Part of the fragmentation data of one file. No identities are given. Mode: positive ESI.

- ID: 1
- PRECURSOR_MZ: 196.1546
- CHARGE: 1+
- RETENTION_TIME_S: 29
m/z intensidade
68.9580 0.07
84.0193 0.06
86.0831 0.06
108.1058 0.06
121.1185 0.09
151.0960 0.28
189.9898 0.06
196.1539 1.00

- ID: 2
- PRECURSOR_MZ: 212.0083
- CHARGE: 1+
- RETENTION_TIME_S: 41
m/z intensidade
58.9133 0.01
79.9776 0.01
82.0068 0.01
85.0303 0.01
86.0790 0.02
87.1033 0.01
109.0893 0.01
109.9692 0.01
144.0076 0.04
156.9972 0.02
160.1187 0.01
167.0098 0.14
176.0127 0.01
179.9995 0.70
181.9968 0.11
189.0048 1.00
203.0023 0.04

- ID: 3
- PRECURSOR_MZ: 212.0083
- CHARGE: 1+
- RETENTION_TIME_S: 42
m/z intensidade
53.9010 0.01
86.0773 0.02
112.1404 0.01
121.9348 0.01
135.0017 0.06
144.0072 0.08
147.9907 0.02
156.9966 0.07
167.0096 0.18
170.9937 0.03
179.9995 1.00
181.9968 0.09
189.0047 0.39
191.0015 0.02
212.0072 0.03

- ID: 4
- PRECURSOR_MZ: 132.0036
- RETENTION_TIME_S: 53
m/z intensidade
59.0406 0.01
70.9450 0.02
86.0963 0.02
88.0135 0.20
104.0084 0.10
114.0912 0.04
115.0748 0.02
129.8894 0.01
132.0033 1.00

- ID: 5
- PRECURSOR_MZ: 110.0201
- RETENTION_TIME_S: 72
m/z intensidade
50.0235 0.12
53.9504 0.13
65.0473 0.11
66.0188 0.18
66.8844 0.10
77.9986 0.55
82.9964 1.00

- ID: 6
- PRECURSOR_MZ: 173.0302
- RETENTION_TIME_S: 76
m/z intensidade
131.9305 0.01
132.0033 1.00
150.0136 0.02
165.0141 0.01
173.0298 0.13

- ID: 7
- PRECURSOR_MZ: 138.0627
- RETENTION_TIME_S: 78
m/z intensidade
54.8983 0.03
70.0852 0.03
76.0495 0.03
86.0809 0.03
97.0357 1.00
106.0411 0.29
134.0546 0.06

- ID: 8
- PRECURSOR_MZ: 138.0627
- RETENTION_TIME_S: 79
m/z intensidade
86.0284 0.02
86.0803 0.04
97.0358 1.00
99.0035 0.02
106.0412 0.34
115.0466 0.03
134.0544 0.03

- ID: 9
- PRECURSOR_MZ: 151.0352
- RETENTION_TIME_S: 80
m/z intensidade
60.9980 0.01
66.0188 0.03
89.0595 0.19
107.0707 0.01
109.9785 0.03
110.0084 1.00
128.0194 0.04
133.0856 0.12
151.0350 0.05

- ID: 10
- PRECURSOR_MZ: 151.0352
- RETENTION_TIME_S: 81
m/z intensidade
64.9140 0.01
66.0188 0.03
86.0540 0.01
86.0775 0.02
87.9010 0.01
89.0596 0.16
107.0690 0.02
110.0084 1.00
128.0186 0.04
133.0857 0.02
151.0350 0.47

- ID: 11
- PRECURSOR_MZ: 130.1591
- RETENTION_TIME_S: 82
m/z intensidade
61.9997 0.06
71.0856 0.13
74.9775 0.07
86.1010 0.07
88.9524 0.40
89.0252 0.07
99.0057 0.07
100.8495 0.08
109.9782 0.38
110.0080 0.15
113.0712 0.14
118.0532 0.08
130.1587 1.00

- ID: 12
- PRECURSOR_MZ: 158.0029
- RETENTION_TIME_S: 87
m/z intensidade
67.0690 0.05
72.0666 0.05
78.9966 0.11
102.0909 0.18
106.9917 0.42
116.9760 1.00
139.8535 0.05
141.9198 0.05
148.8548 0.05
158.0026 0.86

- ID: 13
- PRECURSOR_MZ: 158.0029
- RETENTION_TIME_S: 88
m/z intensidade
53.9795 0.02
60.9984 0.02
73.0865 0.02
85.0519 0.02
86.0787 0.04
106.9914 0.08
116.9760 0.15
158.0026 1.00

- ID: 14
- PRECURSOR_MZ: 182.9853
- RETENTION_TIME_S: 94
m/z intensidade
86.0574 0.03
86.1027 0.03
97.9685 0.15
131.8970 0.03
141.9584 1.00
161.0649 0.08

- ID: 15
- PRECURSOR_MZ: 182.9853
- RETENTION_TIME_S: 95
m/z intensidade
86.9241 0.03
97.9687 0.15
124.9607 0.03
141.9583 1.00
142.1073 0.03
147.9552 0.03
179.9702 0.03

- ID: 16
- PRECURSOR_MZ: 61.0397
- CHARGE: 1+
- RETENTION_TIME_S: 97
m/z intensidade
55.9950 0.07
56.9646 0.10
61.0394 1.00

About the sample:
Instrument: LTQ Orbitrap Discovery (Thermo Scientific)
Material: standard: Citric_acid
Run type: standard
Study: MetaboLights MTBLS20 - GNPS Annotation of the human adult urinary metabolome and metabolite identification using ultra high performance liquid chromatography coupled to a LTQ-Orbitrap mass spectrometer
